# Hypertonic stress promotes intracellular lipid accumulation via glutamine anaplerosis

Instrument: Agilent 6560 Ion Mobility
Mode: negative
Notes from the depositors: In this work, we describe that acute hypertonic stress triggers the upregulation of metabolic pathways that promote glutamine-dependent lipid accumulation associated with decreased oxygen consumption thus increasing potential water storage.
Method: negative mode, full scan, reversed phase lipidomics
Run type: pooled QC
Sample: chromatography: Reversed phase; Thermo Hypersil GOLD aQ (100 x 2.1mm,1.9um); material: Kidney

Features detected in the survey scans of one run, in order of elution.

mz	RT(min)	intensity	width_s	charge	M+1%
569.0254	9.49	1.1e4	327	-	-
531.0208	9.49	1.1e4	322	-	-
264.9908	9.49	1.1e4	51	-	-
489.0185	9.49	1.0e4	179	-	-
701.0375	9.49	9.9e3	294	-	-
375.0099	9.49	9.6e3	5	-	-
853.0500	9.49	8.9e3	243	-	-
158.9769	9.49	8.9e3	17	-	-
495.4409	9.51	1.6e4	19	-	-
497.0204	9.51	1.3e4	326	-	-
627.0301	9.51	1.1e4	280	-	-
697.0371	9.51	1.1e4	321	-	-
787.0440	9.51	1.0e4	321	-	-
797.0457	9.51	1.0e4	132	-	-
681.0345	9.51	9.5e3	283	-	-
831.0492	9.51	9.0e3	320	-	-
795.0450	9.51	8.8e3	319	-	-
777.0425	9.51	8.7e3	324	-	-
903.0542	9.51	8.3e3	318	-	-
917.0554	9.51	8.0e3	221	-	-
961.0592	9.51	7.8e3	262	-	-
173.0450	9.52	1.3e4	13	-	-
563.0240	9.52	1.2e4	202	-	-
513.0206	9.52	1.2e4	324	-	-
611.0297	9.52	1.1e4	326	-	-
709.0365	9.52	1.1e4	318	-	-
751.0422	9.52	1.1e4	263	-	-
479.4456	9.52	1.1e4	10	-	-
711.0374	9.52	1.1e4	324	-	-
585.0260	9.52	1.0e4	305	-	-
517.0192	9.52	1.0e4	169	-	-
703.0386	9.52	1.0e4	320	-	-
689.0371	9.52	1.0e4	321	-	-
677.0338	9.52	1.0e4	286	-	-
713.0371	9.52	9.6e3	326	-	-
757.0421	9.52	9.5e3	321	-	-
769.0431	9.52	9.5e3	322	-	-
803.0461	9.52	9.4e3	307	-	-
807.0458	9.52	9.3e3	265	-	-
749.0425	9.52	9.3e3	320	-	-
813.0474	9.52	9.0e3	320	-	-
778.5018	9.52	9.0e3	14	-	-
839.0486	9.52	8.9e3	282	-	-
781.0446	9.52	8.9e3	325	-	-
877.0527	9.52	8.6e3	317	-	-
841.0479	9.52	8.4e3	303	-	-
913.0555	9.52	8.2e3	318	-	-
345.1546	9.52	8.1e3	10	-	-
919.0553	9.52	8.1e3	246	-	-
1013.0633	9.52	8.0e3	146	-	-
941.0572	9.52	7.9e3	318	-	-
983.0609	9.52	7.8e3	171	-	-
1021.0646	9.52	7.8e3	210	-	-
925.0564	9.52	7.7e3	248	-	-
865.5012	9.54	2.0e4	11	1	53
399.0113	9.54	1.4e4	325	-	-
265.1474	9.54	1.3e4	8	-	-
575.0276	9.54	1.2e4	153	-	-
577.0263	9.54	1.1e4	320	-	-
597.0273	9.54	1.1e4	131	-	-
609.0292	9.54	1.1e4	319	-	-
111.0449	9.54	1.1e4	13	-	-
535.0210	9.54	1.1e4	260	-	-
485.0167	9.54	1.1e4	296	-	-
397.2066	9.54	1.1e4	7	-	-
591.0286	9.54	1.1e4	288	-	-
559.0255	9.54	1.1e4	327	-	-
657.0346	9.54	1.0e4	319	-	-
615.0295	9.54	1.0e4	239	-	-
721.0395	9.54	1.0e4	319	-	-
717.0400	9.54	1.0e4	320	-	-
553.0239	9.54	1.0e4	307	-	-
739.0407	9.54	1.0e4	330	-	-
571.0268	9.54	1.0e4	327	-	-
801.0462	9.54	9.9e3	111	-	-
431.2279	9.54	9.8e3	23	-	-
593.5129	9.54	9.7e3	28	-	-
733.0403	9.54	9.7e3	318	-	-
357.1896	9.54	9.5e3	21	-	-
699.0369	9.54	9.4e3	102	-	-
127.0398	9.54	9.3e3	15	-	-
765.0427	9.54	9.3e3	318	-	-
759.0404	9.54	9.2e3	319	-	-
827.0475	9.54	9.2e3	320	-	-
881.0527	9.54	9.2e3	239	-	-
791.0436	9.54	9.0e3	241	-	-
863.0516	9.54	9.0e3	238	-	-
847.0494	9.54	8.9e3	192	-	-
851.0492	9.54	8.8e3	320	-	-
915.0553	9.54	8.6e3	316	-	-
505.2626	9.54	8.5e3	7	-	-
887.0524	9.54	8.3e3	320	-	-
859.0507	9.54	8.2e3	320	-	-
857.0503	9.54	8.2e3	323	-	-
949.0583	9.54	8.2e3	262	-	-
935.0571	9.54	8.2e3	239	-	-
507.2785	9.54	8.1e3	5	-	-
963.0602	9.54	8.0e3	245	-	-
461.2347	9.54	7.9e3	5	-	-
762.5073	9.54	7.9e3	12	-	-
921.0557	9.54	7.8e3	318	-	-
989.0618	9.54	7.8e3	165	-	-
951.0574	9.54	7.7e3	180	-	-
445.2432	9.54	7.6e3	6	-	-
185.0273	9.56	2.3e4	8	-	-
459.2275	9.56	1.3e4	11	-	-
139.0065	9.56	1.3e4	9	-	-
155.0712	9.56	1.3e4	13	-	-
489.2720	9.56	1.2e4	11	-	-
846.5849	9.56	1.2e4	14	-	-
373.1855	9.56	1.1e4	13	-	-
387.2011	9.56	1.1e4	16	-	-
663.0324	9.56	1.1e4	279	-	-
643.0323	9.56	1.1e4	256	-	-
645.0305	9.56	1.1e4	323	-	-
553.4804	9.56	1.1e4	16	-	-
625.0311	9.56	1.1e4	322	-	-
647.0321	9.56	1.1e4	321	-	-
639.0333	9.56	1.1e4	174	-	-
741.0398	9.56	1.0e4	246	-	-
617.0291	9.56	1.0e4	147	-	-
705.0375	9.56	9.8e3	317	-	-
773.0425	9.56	9.6e3	317	-	-
763.0423	9.56	9.5e3	323	-	-
805.0453	9.56	9.3e3	320	-	-
761.0424	9.56	9.2e3	323	-	-
821.0470	9.56	9.1e3	320	-	-
817.0476	9.56	9.1e3	251	-	-
793.0450	9.56	9.0e3	319	-	-
565.5166	9.56	8.9e3	17	-	-
523.4715	9.56	8.9e3	22	-	-
287.1161	9.56	8.8e3	13	-	-
833.0481	9.56	8.7e3	325	-	-
891.0531	9.56	8.3e3	160	-	-
909.0555	9.56	8.2e3	243	-	-
139.0759	9.56	7.6e3	8	-	-
129.0554	9.56	7.6e3	14	-	-
315.1438	9.56	7.6e3	9	-	-
429.2110	9.56	7.6e3	6	-	-
1270.7589	9.57	1.9e4	6	1	91
1253.7688	9.57	1.8e4	6	1	76
917.5378	9.57	1.2e4	7	-	-
329.1598	9.57	1.1e4	13	-	-
659.0330	9.57	1.1e4	319	-	-
683.0360	9.57	1.1e4	319	-	-
605.0292	9.57	1.0e4	152	-	-
715.0392	9.57	1.0e4	320	-	-
653.0348	9.57	1.0e4	279	-	-
415.2322	9.57	9.9e3	13	-	-
789.0442	9.57	9.8e3	302	-	-
783.0443	9.57	9.8e3	315	-	-
809.0452	9.57	9.7e3	166	-	-
753.0425	9.57	9.7e3	321	-	-
685.0370	9.57	9.6e3	287	-	-
729.0391	9.57	9.5e3	291	-	-
779.0445	9.57	9.4e3	239	-	-
865.0504	9.57	9.2e3	248	-	-
815.0472	9.57	9.1e3	305	-	-
231.0871	9.57	9.1e3	12	-	-
819.0465	9.57	8.9e3	320	-	-
867.0514	9.57	8.8e3	321	-	-
403.1962	9.57	8.7e3	14	-	-
899.0540	9.57	8.6e3	322	-	-
879.0525	9.57	8.6e3	241	-	-
947.0583	9.57	8.5e3	128	-	-
447.2221	9.57	8.4e3	7	-	-
907.0544	9.57	8.1e3	323	-	-
933.0562	9.57	8.0e3	242	-	-
937.0570	9.57	7.8e3	263	-	-
359.1690	9.57	7.8e3	7	-	-
299.1489	9.57	7.7e3	38	-	-
595.0262	9.59	1.2e4	325	-	-
461.0177	9.59	1.1e4	315	-	-
655.0337	9.59	1.1e4	321	-	-
551.0251	9.59	1.1e4	326	-	-
687.0366	9.59	1.1e4	317	-	-
707.0378	9.59	1.0e4	320	-	-
635.0321	9.59	1.0e4	141	-	-
719.0393	9.59	1.0e4	306	-	-
185.0813	9.59	1.0e4	12	-	-
799.0467	9.59	9.9e3	242	-	-
727.0374	9.59	9.7e3	317	-	-
679.0348	9.59	9.7e3	171	-	-
735.0412	9.59	9.7e3	305	-	-
407.0155	9.59	9.6e3	10	-	-
292.9992	9.59	9.5e3	24	-	-
745.0396	9.59	9.3e3	318	-	-
829.0485	9.59	9.2e3	319	-	-
845.0492	9.59	9.0e3	244	-	-
855.0493	9.59	9.0e3	319	-	-
873.0507	9.59	8.6e3	320	-	-
861.0512	9.59	8.5e3	320	-	-
901.0539	9.59	8.2e3	319	-	-
959.0593	9.59	7.7e3	281	-	-
1033.0649	9.59	7.7e3	211	-	-
973.0596	9.59	7.6e3	141	-	-
623.0312	9.61	1.2e4	324	-	-
601.0284	9.61	1.2e4	325	-	-
539.0245	9.61	9.9e3	172	-	-
747.0416	9.61	9.6e3	318	-	-
